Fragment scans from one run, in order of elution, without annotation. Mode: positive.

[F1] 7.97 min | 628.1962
223.0625 -> 36, 266.9987 -> 23, 281.0494 -> 20, 285.0096 -> 19, 355.0699 -> 66, 356.0703 -> 25, 371.1001 -> 100, 372.1024 -> 30, 373.0961 -> 16, 445.1211 -> 29

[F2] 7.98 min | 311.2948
97.0631 -> 5, 97.0972 -> 7, 109.1043 -> 7, 111.1158 -> 10, 127.0831 -> 7, 177.1671 -> 7, 179.1797 -> 7, 221.2302 -> 10, 239.2354 -> 30, 311.2976 -> 100

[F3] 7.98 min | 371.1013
75.0243 -> 7, 250.9710 -> 13, 267.0017 -> 23, 285.0070 -> 9, 286.0080 -> 11, 355.0691 -> 100, 355.1105 -> 10, 356.0784 -> 23, 357.0638 -> 20, 369.4250 -> 7

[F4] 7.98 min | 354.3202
253.2872 -> 13, 260.0283 -> 18, 285.0045 -> 13, 297.0303 -> 14, 312.2975 -> 17, 313.2980 -> 30, 331.3023 -> 100, 332.3008 -> 20, 352.2856 -> 19, 354.3194 -> 90

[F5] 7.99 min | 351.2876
268.1436 -> 11, 291.2587 -> 11, 312.8833 -> 15, 313.3292 -> 13, 331.2912 -> 11, 332.2999 -> 11, 333.2929 -> 19, 349.2447 -> 12, 349.2716 -> 15, 351.2851 -> 100

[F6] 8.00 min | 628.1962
223.0612 -> 53, 281.0490 -> 24, 299.0575 -> 27, 355.0707 -> 82, 356.0696 -> 26, 357.0708 -> 19, 371.1007 -> 100, 372.1023 -> 41, 373.0985 -> 23, 445.1192 -> 34

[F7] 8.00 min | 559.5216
123.1171 -> 16, 403.2006 -> 5, 420.3798 -> 14, 422.3947 -> 3, 459.2597 -> 3, 486.4282 -> 29, 487.4300 -> 10, 488.4465 -> 8, 515.3301 -> 5, 559.5156 -> 100

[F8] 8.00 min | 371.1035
99.0794 -> 36, 149.0447 -> 39, 266.9990 -> 85, 268.9723 -> 34, 284.9989 -> 44, 355.0676 -> 95, 356.0680 -> 52, 356.0966 -> 41, 369.2831 -> 33, 369.4264 -> 100

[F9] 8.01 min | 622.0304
212.9105 -> 6, 274.9534 -> 5, 287.9459 -> 7, 331.9507 -> 8, 355.0667 -> 5, 537.3973 -> 6, 540.0054 -> 24, 558.0270 -> 8, 619.4005 -> 7, 622.0314 -> 100

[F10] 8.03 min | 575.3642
291.0765 -> 8, 347.1414 -> 17, 403.2028 -> 34, 459.2658 -> 19, 460.2648 -> 9, 515.3254 -> 47, 516.3301 -> 18, 537.3110 -> 100, 538.3066 -> 13, 573.5347 -> 9

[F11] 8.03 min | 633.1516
118.0893 -> 21, 223.0399 -> 13, 225.0610 -> 12, 226.1003 -> 11, 267.2609 -> 13, 341.0242 -> 14, 360.0372 -> 16, 590.3740 -> 12, 618.4860 -> 11, 633.1486 -> 100

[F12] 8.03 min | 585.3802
124.0843 -> 15, 192.9771 -> 14, 227.0474 -> 14, 238.0819 -> 15, 289.9436 -> 13, 356.3616 -> 12, 417.1919 -> 12, 516.3342 -> 12, 583.3678 -> 81, 585.3841 -> 100

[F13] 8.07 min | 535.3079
123.1226 -> 8, 246.1175 -> 6, 247.1221 -> 6, 283.2799 -> 4, 312.1669 -> 22, 353.1978 -> 4, 355.2686 -> 4, 515.3275 -> 7, 533.3828 -> 16, 535.3051 -> 100

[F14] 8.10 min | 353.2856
97.1014 -> 14, 99.0625 -> 17, 111.1123 -> 19, 118.0332 -> 13, 169.2003 -> 24, 177.0917 -> 14, 313.2915 -> 22, 317.3242 -> 15, 331.3032 -> 28, 353.2816 -> 100

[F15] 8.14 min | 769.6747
164.9878 -> 12, 179.0010 -> 21, 180.9790 -> 8, 194.9976 -> 13, 195.9939 -> 6, 197.0124 -> 7, 210.9922 -> 5, 213.0082 -> 6, 281.1058 -> 5, 769.6725 -> 100

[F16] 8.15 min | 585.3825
157.1107 -> 11, 253.1079 -> 10, 279.1901 -> 12, 352.9529 -> 9, 379.2211 -> 10, 396.3603 -> 8, 401.2094 -> 11, 521.9659 -> 9, 583.3644 -> 78, 585.3752 -> 100

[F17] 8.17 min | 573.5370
123.1116 -> 8, 365.2231 -> 5, 435.4041 -> 6, 500.4460 -> 17, 501.4532 -> 8, 570.3722 -> 5, 570.4002 -> 6, 571.3868 -> 8, 571.5197 -> 15, 573.5358 -> 100

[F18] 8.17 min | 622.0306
118.0842 -> 7, 126.0551 -> 7, 158.0703 -> 7, 167.9365 -> 8, 227.9252 -> 12, 229.9187 -> 8, 232.9174 -> 8, 269.9405 -> 9, 619.4562 -> 11, 622.0297 -> 100

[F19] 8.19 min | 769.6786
164.9868 -> 9, 178.9999 -> 17, 194.9946 -> 14, 197.0087 -> 4, 210.9938 -> 4, 214.9844 -> 4, 229.0041 -> 8, 281.1030 -> 5, 413.2624 -> 6, 769.6749 -> 100

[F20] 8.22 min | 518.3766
249.0661 -> 22, 305.1301 -> 30, 306.1364 -> 7, 361.1932 -> 83, 362.1971 -> 24, 417.2565 -> 45, 418.2565 -> 9, 473.3174 -> 100, 474.3230 -> 42, 518.3734 -> 31

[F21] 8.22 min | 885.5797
409.3137 -> 3, 413.2662 -> 26, 414.2597 -> 6, 473.3266 -> 4, 474.3184 -> 4, 495.2976 -> 100, 496.3011 -> 23, 497.3232 -> 6, 536.3198 -> 6, 885.5739 -> 6

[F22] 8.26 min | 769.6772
179.0011 -> 24, 180.9787 -> 8, 194.9970 -> 10, 197.0064 -> 5, 198.9883 -> 6, 210.9918 -> 6, 213.0090 -> 5, 229.0026 -> 9, 249.0810 -> 4, 769.6691 -> 100

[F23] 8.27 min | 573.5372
123.1169 -> 14, 139.1100 -> 6, 173.1549 -> 5, 185.1317 -> 4, 434.3941 -> 5, 500.4482 -> 14, 501.4426 -> 4, 571.4138 -> 12, 571.5242 -> 7, 573.5352 -> 100

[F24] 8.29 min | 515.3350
235.0517 -> 27, 291.1149 -> 32, 347.1760 -> 76, 348.1833 -> 4, 403.2390 -> 26, 459.3007 -> 100, 460.3063 -> 5, 515.3281 -> 5

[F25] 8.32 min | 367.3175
97.0635 -> 6, 109.0985 -> 6, 141.1032 -> 8, 152.1022 -> 6, 157.0477 -> 8, 183.1371 -> 9, 275.2766 -> 6, 331.2902 -> 9, 365.3471 -> 9, 367.3153 -> 100

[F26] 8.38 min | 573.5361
123.1181 -> 13, 434.4030 -> 8, 436.4210 -> 8, 474.4639 -> 4, 500.4459 -> 19, 501.4486 -> 6, 509.2546 -> 4, 515.3362 -> 5, 571.3963 -> 32, 573.5350 -> 100

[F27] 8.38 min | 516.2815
156.1415 -> 28, 212.1343 -> 22, 275.2760 -> 21, 347.1791 -> 27, 459.2644 -> 27, 469.4079 -> 23, 513.2885 -> 20, 513.3517 -> 91, 514.3776 -> 67, 516.2782 -> 100

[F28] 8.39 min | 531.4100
120.9949 -> 26, 207.2127 -> 46, 263.0812 -> 24, 319.1494 -> 47, 375.2102 -> 68, 376.2145 -> 38, 432.2709 -> 25, 487.3311 -> 100, 488.3359 -> 24, 529.3585 -> 42

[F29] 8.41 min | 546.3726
263.0844 -> 25, 264.0861 -> 10, 319.1441 -> 40, 375.2074 -> 66, 376.2125 -> 9, 431.2663 -> 42, 432.2762 -> 18, 487.3339 -> 100, 488.3388 -> 20, 509.3114 -> 15

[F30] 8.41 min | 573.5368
123.1186 -> 13, 177.0883 -> 8, 207.0965 -> 23, 283.1520 -> 19, 431.2676 -> 8, 436.4186 -> 8, 502.4578 -> 9, 503.4690 -> 9, 571.3970 -> 22, 573.5324 -> 100

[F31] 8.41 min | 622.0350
167.0118 -> 49, 212.9172 -> 52, 285.9514 -> 42, 289.9487 -> 44, 351.9653 -> 100, 393.9747 -> 54, 394.9637 -> 43, 527.8948 -> 44, 540.0260 -> 59, 551.4438 -> 50

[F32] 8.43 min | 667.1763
239.0938 -> 16, 299.0624 -> 14, 341.0186 -> 36, 342.0154 -> 12, 355.0709 -> 33, 356.0693 -> 12, 359.0263 -> 38, 429.0857 -> 100, 430.0916 -> 43, 431.0838 -> 27

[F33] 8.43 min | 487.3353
263.0807 -> 52, 319.1456 -> 30, 320.1457 -> 25, 321.1086 -> 39, 375.2074 -> 92, 377.1721 -> 38, 377.2144 -> 22, 431.2655 -> 36, 485.3759 -> 22, 487.3283 -> 100

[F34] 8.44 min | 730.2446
133.0850 -> 51, 281.0540 -> 67, 355.0729 -> 100, 371.1075 -> 70, 429.0921 -> 83, 432.0858 -> 92, 445.1205 -> 75, 445.2099 -> 56, 520.1419 -> 54, 728.5961 -> 86

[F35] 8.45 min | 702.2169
223.0645 -> 50, 281.0499 -> 46, 297.0827 -> 38, 299.0615 -> 30, 355.0725 -> 66, 359.0298 -> 34, 371.1006 -> 100, 372.1009 -> 40, 429.0860 -> 37, 445.1154 -> 53

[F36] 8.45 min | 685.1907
223.0562 -> 43, 341.0163 -> 44, 355.0647 -> 45, 356.0727 -> 41, 359.0201 -> 55, 371.1043 -> 68, 372.1015 -> 39, 429.0921 -> 82, 430.0900 -> 51, 445.1183 -> 100

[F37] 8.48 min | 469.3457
245.0952 -> 32, 246.0980 -> 11, 283.1416 -> 10, 284.1523 -> 5, 301.1551 -> 100, 302.1561 -> 16, 449.4335 -> 4, 466.3442 -> 4, 467.3837 -> 6, 469.3448 -> 89

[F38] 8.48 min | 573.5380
123.1151 -> 6, 199.1087 -> 5, 211.1585 -> 5, 212.1293 -> 5, 283.1492 -> 6, 434.4006 -> 6, 436.4214 -> 7, 500.4442 -> 22, 502.4646 -> 11, 573.5330 -> 100

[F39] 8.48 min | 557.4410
163.0692 -> 34, 292.1992 -> 14, 449.3590 -> 14, 450.3598 -> 17, 486.4388 -> 25, 515.3320 -> 12, 525.4169 -> 22, 526.4039 -> 15, 555.4184 -> 21, 557.4395 -> 100

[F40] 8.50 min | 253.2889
195.1375 -> 58, 199.1313 -> 100, 207.1279 -> 88

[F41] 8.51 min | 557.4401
124.0925 -> 42, 163.0686 -> 61, 289.1117 -> 39, 333.1210 -> 40, 449.3710 -> 42, 514.3618 -> 40, 515.3301 -> 58, 525.4109 -> 89, 555.4339 -> 40, 557.4398 -> 100

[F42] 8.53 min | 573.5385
124.1198 -> 6, 239.1445 -> 6, 307.1140 -> 5, 345.1621 -> 14, 401.2150 -> 12, 434.3917 -> 13, 500.4452 -> 17, 501.4552 -> 17, 502.4543 -> 14, 573.5328 -> 100

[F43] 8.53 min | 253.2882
80.9456 -> 100, 97.1026 -> 67, 125.0940 -> 46, 125.1276 -> 94, 139.1470 -> 12, 165.1270 -> 39, 193.1997 -> 79, 212.2328 -> 63, 219.1951 -> 57

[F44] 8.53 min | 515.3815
83.0825 -> 25, 156.1379 -> 49, 172.1147 -> 41, 345.1576 -> 73, 401.2278 -> 52, 402.2206 -> 26, 457.2604 -> 26, 513.2659 -> 30, 513.3521 -> 100, 513.4335 -> 39

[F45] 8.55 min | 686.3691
125.0959 -> 34, 143.0995 -> 34, 255.1219 -> 43, 256.1226 -> 30, 273.1267 -> 79, 356.0725 -> 35, 551.3190 -> 34, 654.3354 -> 100, 655.3828 -> 32, 686.3750 -> 38

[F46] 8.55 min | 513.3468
172.1243 -> 63, 175.0067 -> 50, 207.0946 -> 50, 329.1744 -> 47, 343.1886 -> 74, 401.2261 -> 67, 457.2857 -> 54, 511.3416 -> 100, 511.3906 -> 62, 511.4209 -> 48

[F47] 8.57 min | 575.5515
123.1172 -> 18, 178.9759 -> 7, 289.1847 -> 7, 320.2294 -> 8, 436.4098 -> 8, 500.4466 -> 26, 502.4650 -> 19, 503.4670 -> 14, 573.5406 -> 80, 575.5558 -> 100

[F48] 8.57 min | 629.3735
99.0816 -> 21, 102.1349 -> 17, 117.0910 -> 24, 173.1535 -> 31, 214.1695 -> 24, 369.0740 -> 22, 487.3046 -> 18, 627.4949 -> 17, 627.5979 -> 28, 629.3648 -> 100

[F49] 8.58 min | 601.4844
123.1103 -> 20, 179.0000 -> 24, 194.9933 -> 18, 228.9995 -> 12, 231.0009 -> 14, 267.0916 -> 15, 487.3212 -> 11, 599.4247 -> 12, 599.5486 -> 12, 601.4930 -> 100

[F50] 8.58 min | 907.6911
178.9966 -> 20, 225.9831 -> 19, 433.2971 -> 71, 434.3042 -> 33, 475.4006 -> 24, 601.4854 -> 100, 602.4853 -> 80, 603.4774 -> 28, 745.5796 -> 32, 746.5716 -> 19

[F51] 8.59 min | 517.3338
123.1184 -> 15, 128.0777 -> 7, 241.1879 -> 6, 270.9757 -> 8, 457.3780 -> 5, 459.3045 -> 6, 514.3608 -> 5, 515.0692 -> 6, 515.4407 -> 14, 517.3329 -> 100

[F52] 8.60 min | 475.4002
184.0160 -> 23, 186.1427 -> 29, 193.0882 -> 26, 289.1750 -> 63, 434.3164 -> 26, 455.3851 -> 34, 472.3821 -> 25, 473.3342 -> 37, 473.4018 -> 67, 475.4013 -> 100

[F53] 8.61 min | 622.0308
245.9367 -> 5, 291.9390 -> 5, 399.1358 -> 8, 455.1948 -> 5, 475.9937 -> 5, 477.9958 -> 5, 511.2592 -> 6, 540.0115 -> 8, 620.0932 -> 5, 622.0273 -> 100

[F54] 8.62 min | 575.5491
123.1154 -> 38, 289.0990 -> 8, 500.4453 -> 11, 502.4608 -> 17, 513.3466 -> 12, 514.3466 -> 11, 535.3351 -> 11, 573.4926 -> 12, 573.5349 -> 37, 575.5452 -> 100

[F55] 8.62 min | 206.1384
109.1021 -> 13, 145.0890 -> 12, 159.0865 -> 10, 163.1002 -> 12, 166.0933 -> 13, 206.1412 -> 100

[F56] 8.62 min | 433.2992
164.9848 -> 49, 179.0002 -> 65, 180.9802 -> 33, 197.0182 -> 14, 228.9986 -> 25, 267.0882 -> 19, 415.1435 -> 14, 431.1800 -> 35, 431.3474 -> 24, 433.2982 -> 100

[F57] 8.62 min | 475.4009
137.0083 -> 18, 153.0002 -> 22, 178.9991 -> 20, 207.1723 -> 18, 225.1152 -> 18, 361.3456 -> 20, 418.3828 -> 16, 457.4235 -> 17, 473.3577 -> 19, 475.4031 -> 100

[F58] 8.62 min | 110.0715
89.5065 -> 22, 90.5079 -> 14, 98.5106 -> 24, 99.5136 -> 42, 110.0702 -> 100

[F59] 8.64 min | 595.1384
207.0321 -> 30, 223.0627 -> 38, 225.0412 -> 32, 281.0535 -> 57, 282.0518 -> 25, 297.0853 -> 25, 299.0607 -> 80, 355.0689 -> 100, 356.0701 -> 51, 371.1001 -> 24

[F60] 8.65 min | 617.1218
101.0679 -> 5, 117.0907 -> 7, 207.0283 -> 6, 223.0645 -> 6, 282.0506 -> 5, 357.0701 -> 8, 358.0707 -> 5, 615.4897 -> 5, 615.5736 -> 7, 617.1174 -> 100

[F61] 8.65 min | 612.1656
207.0302 -> 26, 223.0621 -> 45, 225.0411 -> 27, 281.0515 -> 69, 297.0831 -> 100, 298.0853 -> 25, 299.0679 -> 74, 355.0692 -> 68, 371.0959 -> 31, 373.0866 -> 26

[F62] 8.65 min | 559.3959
317.1282 -> 17, 373.1948 -> 27, 429.2560 -> 45, 430.2568 -> 19, 485.3143 -> 52, 486.3296 -> 16, 541.3803 -> 100, 542.3813 -> 29, 543.3710 -> 16, 557.1507 -> 21

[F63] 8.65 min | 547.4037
99.1189 -> 26, 113.0719 -> 13, 120.9963 -> 28, 193.0861 -> 10, 293.2397 -> 11, 296.2514 -> 11, 545.4203 -> 14, 545.4702 -> 12, 545.5034 -> 14, 547.4070 -> 100

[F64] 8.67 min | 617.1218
101.0710 -> 9, 297.0690 -> 8, 301.2086 -> 10, 360.3243 -> 7, 363.1779 -> 7, 597.1412 -> 12, 598.9348 -> 9, 615.4480 -> 11, 615.6040 -> 15, 617.1215 -> 100

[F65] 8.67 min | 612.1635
207.0301 -> 39, 266.9993 -> 54, 281.0511 -> 77, 297.0838 -> 49, 299.0736 -> 40, 355.0703 -> 100, 356.0696 -> 46, 371.1035 -> 36, 552.4205 -> 29, 609.4668 -> 35

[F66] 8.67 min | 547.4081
86.1051 -> 11, 124.0897 -> 11, 125.1329 -> 14, 259.1724 -> 13, 354.1517 -> 11, 361.1956 -> 16, 545.3967 -> 11, 545.4539 -> 15, 545.5051 -> 12, 547.4020 -> 100

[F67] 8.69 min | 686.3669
87.0429 -> 38, 193.0561 -> 31, 209.1172 -> 30, 257.1181 -> 34, 273.1242 -> 44, 311.2487 -> 31, 407.3122 -> 37, 441.3093 -> 51, 654.3414 -> 40, 686.3757 -> 100

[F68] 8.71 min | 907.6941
179.0006 -> 19, 224.9873 -> 19, 267.0898 -> 22, 433.2993 -> 66, 434.2983 -> 20, 435.2924 -> 18, 601.4883 -> 100, 602.4924 -> 34, 603.4913 -> 23, 745.5819 -> 43

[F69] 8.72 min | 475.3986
157.0987 -> 21, 167.0701 -> 27, 305.1342 -> 23, 327.3141 -> 17, 432.3538 -> 16, 456.3790 -> 18, 458.3969 -> 25, 473.3569 -> 24, 473.4057 -> 41, 475.3988 -> 100

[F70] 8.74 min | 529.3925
95.0168 -> 28, 104.9993 -> 68, 227.0838 -> 25, 271.1878 -> 32, 359.1772 -> 54, 415.2378 -> 85, 471.2964 -> 43, 481.3447 -> 24, 527.3611 -> 73, 529.3943 -> 100

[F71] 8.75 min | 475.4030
251.0478 -> 69, 263.1664 -> 42, 307.1060 -> 100, 309.1620 -> 45, 329.3088 -> 42, 364.1850 -> 42, 432.3549 -> 52, 439.3784 -> 69, 459.4060 -> 44, 473.4296 -> 74

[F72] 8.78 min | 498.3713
119.0835 -> 4, 121.1007 -> 4, 159.0189 -> 40, 215.0820 -> 100, 233.0926 -> 4, 271.1459 -> 35, 439.3307 -> 49, 439.3709 -> 5, 440.3333 -> 10, 475.4053 -> 7

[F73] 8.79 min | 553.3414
257.2106 -> 22, 309.2138 -> 8, 355.2816 -> 16, 441.2149 -> 19, 497.2816 -> 100, 498.2867 -> 38, 537.4495 -> 30, 538.3014 -> 8, 538.4511 -> 8, 550.6346 -> 16

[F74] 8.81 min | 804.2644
125.0905 -> 10, 184.0717 -> 13, 239.0073 -> 9, 299.0613 -> 15, 355.0717 -> 16, 356.0790 -> 10, 371.0996 -> 10, 372.1077 -> 13, 802.5795 -> 9, 804.2633 -> 100

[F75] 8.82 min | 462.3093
100.0745 -> 5, 156.1388 -> 100, 156.1728 -> 4, 157.1407 -> 7, 222.0979 -> 5, 462.3086 -> 56

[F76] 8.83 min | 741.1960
221.0877 -> 27, 239.0938 -> 27, 281.0508 -> 53, 299.0620 -> 100, 300.0610 -> 32, 326.9631 -> 25, 359.0280 -> 27, 429.0891 -> 41, 503.1090 -> 59, 505.1040 -> 31

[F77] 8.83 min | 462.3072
100.0747 -> 5, 156.1366 -> 100, 157.1412 -> 18, 222.0946 -> 8, 246.1055 -> 7, 356.0752 -> 5, 403.3642 -> 5, 460.2106 -> 6, 460.3828 -> 7, 462.3080 -> 58

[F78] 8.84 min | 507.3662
135.0174 -> 36, 156.1212 -> 24, 156.1400 -> 42, 239.1321 -> 25, 267.1216 -> 28, 323.1710 -> 55, 341.1851 -> 33, 462.3080 -> 100, 489.4622 -> 25, 505.4613 -> 35

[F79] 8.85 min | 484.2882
83.0860 -> 17, 157.1327 -> 26, 217.1205 -> 18, 293.2592 -> 19, 307.3073 -> 15, 313.1779 -> 14, 443.3256 -> 15, 452.3170 -> 17, 481.3931 -> 16, 484.2934 -> 100

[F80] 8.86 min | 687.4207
115.1118 -> 7, 137.0865 -> 8, 173.1523 -> 12, 243.1733 -> 10, 368.2671 -> 7, 371.2698 -> 7, 517.3700 -> 8, 645.3485 -> 7, 667.3846 -> 7, 687.4146 -> 100

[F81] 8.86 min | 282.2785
85.0640 -> 66, 111.0886 -> 88, 222.0996 -> 78, 240.2370 -> 50, 240.2890 -> 41, 241.8744 -> 48, 243.1411 -> 82, 259.9016 -> 93, 265.1708 -> 100, 267.3001 -> 41

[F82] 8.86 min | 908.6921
164.9869 -> 26, 178.9967 -> 25, 224.9851 -> 19, 307.2148 -> 17, 433.3013 -> 82, 434.2974 -> 31, 601.4881 -> 100, 602.4856 -> 84, 745.5847 -> 38, 746.5837 -> 26

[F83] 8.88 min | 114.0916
95.0596 -> 4, 114.0906 -> 100

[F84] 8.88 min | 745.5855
224.9863 -> 56, 240.0054 -> 35, 255.0041 -> 30, 270.9883 -> 30, 309.0849 -> 31, 411.1895 -> 31, 506.1151 -> 28, 593.3865 -> 28, 645.3737 -> 28, 745.5797 -> 100

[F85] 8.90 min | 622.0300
165.1285 -> 5, 227.9241 -> 10, 246.9033 -> 5, 247.9427 -> 5, 290.9355 -> 7, 335.2199 -> 13, 354.9713 -> 6, 499.2848 -> 5, 540.0076 -> 18, 622.0306 -> 100

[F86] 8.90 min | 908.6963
178.9978 -> 27, 210.9924 -> 16, 307.2086 -> 16, 433.2978 -> 63, 434.2960 -> 32, 475.3942 -> 18, 601.4825 -> 100, 602.4852 -> 41, 745.5798 -> 23, 746.5847 -> 21

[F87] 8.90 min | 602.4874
177.0916 -> 91, 178.9989 -> 96, 194.9962 -> 46, 251.0516 -> 43, 263.0916 -> 44, 282.1081 -> 43, 283.1506 -> 71, 284.1628 -> 43, 359.2052 -> 55, 602.4896 -> 100

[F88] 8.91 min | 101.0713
100.0726 -> 9, 101.0693 -> 100

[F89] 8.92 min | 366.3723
109.1045 -> 34, 111.1165 -> 59, 125.1349 -> 37, 177.1659 -> 22, 195.1376 -> 30, 197.1600 -> 24, 228.9944 -> 24, 335.3332 -> 27, 347.3748 -> 39, 364.3513 -> 100

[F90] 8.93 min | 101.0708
100.0730 -> 12, 100.1121 -> 11, 101.0703 -> 100

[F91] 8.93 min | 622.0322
125.0884 -> 6, 227.9272 -> 6, 248.9192 -> 6, 271.9366 -> 6, 290.9360 -> 6, 334.9250 -> 6, 512.2604 -> 6, 540.0057 -> 6, 558.0251 -> 7, 622.0303 -> 100

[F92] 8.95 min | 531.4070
99.1143 -> 23, 105.0025 -> 39, 111.1156 -> 23, 123.0068 -> 26, 177.0244 -> 30, 195.0309 -> 25, 241.2211 -> 42, 345.2073 -> 26, 363.2211 -> 100, 531.4130 -> 80

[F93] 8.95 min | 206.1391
88.0322 -> 9, 123.1129 -> 8, 131.1047 -> 9, 137.0817 -> 14, 149.0708 -> 13, 158.1172 -> 10, 170.1142 -> 11, 178.1225 -> 12, 187.1229 -> 15, 206.1406 -> 100

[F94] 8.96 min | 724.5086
437.1866 -> 17, 493.2468 -> 30, 494.2546 -> 16, 549.3104 -> 32, 623.3799 -> 31, 624.3873 -> 21, 661.4355 -> 18, 679.4479 -> 100, 680.4517 -> 34, 724.5067 -> 74

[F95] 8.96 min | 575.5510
123.1179 -> 26, 155.1025 -> 22, 177.1293 -> 20, 224.9866 -> 21, 502.4585 -> 18, 504.4705 -> 18, 532.3972 -> 22, 573.5344 -> 51, 573.5831 -> 21, 575.5505 -> 100

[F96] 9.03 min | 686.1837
223.0620 -> 74, 225.0409 -> 41, 266.9994 -> 27, 281.0503 -> 60, 299.0630 -> 57, 355.0681 -> 100, 357.0655 -> 35, 371.0995 -> 93, 372.1025 -> 38, 686.1871 -> 57

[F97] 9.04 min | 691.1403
223.0646 -> 14, 281.0588 -> 7, 283.0407 -> 12, 301.0637 -> 9, 355.0786 -> 6, 371.0990 -> 7, 372.1018 -> 7, 649.6337 -> 6, 688.1826 -> 8, 691.1413 -> 100

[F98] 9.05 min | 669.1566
225.0414 -> 17, 266.9962 -> 21, 297.0812 -> 30, 299.0602 -> 32, 355.0708 -> 100, 356.0700 -> 30, 357.0639 -> 19, 371.0998 -> 68, 372.1005 -> 26, 429.0923 -> 26

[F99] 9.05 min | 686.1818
223.0640 -> 60, 282.0503 -> 16, 297.0834 -> 22, 299.0604 -> 37, 355.0667 -> 100, 356.0685 -> 19, 371.0711 -> 16, 371.1010 -> 58, 372.0989 -> 27, 686.1732 -> 42

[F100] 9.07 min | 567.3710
282.2802 -> 81, 285.2545 -> 14, 299.3029 -> 42, 309.3271 -> 14, 310.3114 -> 57, 311.3109 -> 24, 327.3446 -> 24, 508.4879 -> 14, 565.5649 -> 100, 567.3658 -> 70

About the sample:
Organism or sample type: Homo sapiens
Acquired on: maXis
Method: C18 reverse phase, ESI positive, maXis
Extract: methanol-water (4:1)
Dentition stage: Mixed
Material: saliva
Clinical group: severe dental caries
Project: Children Saliva
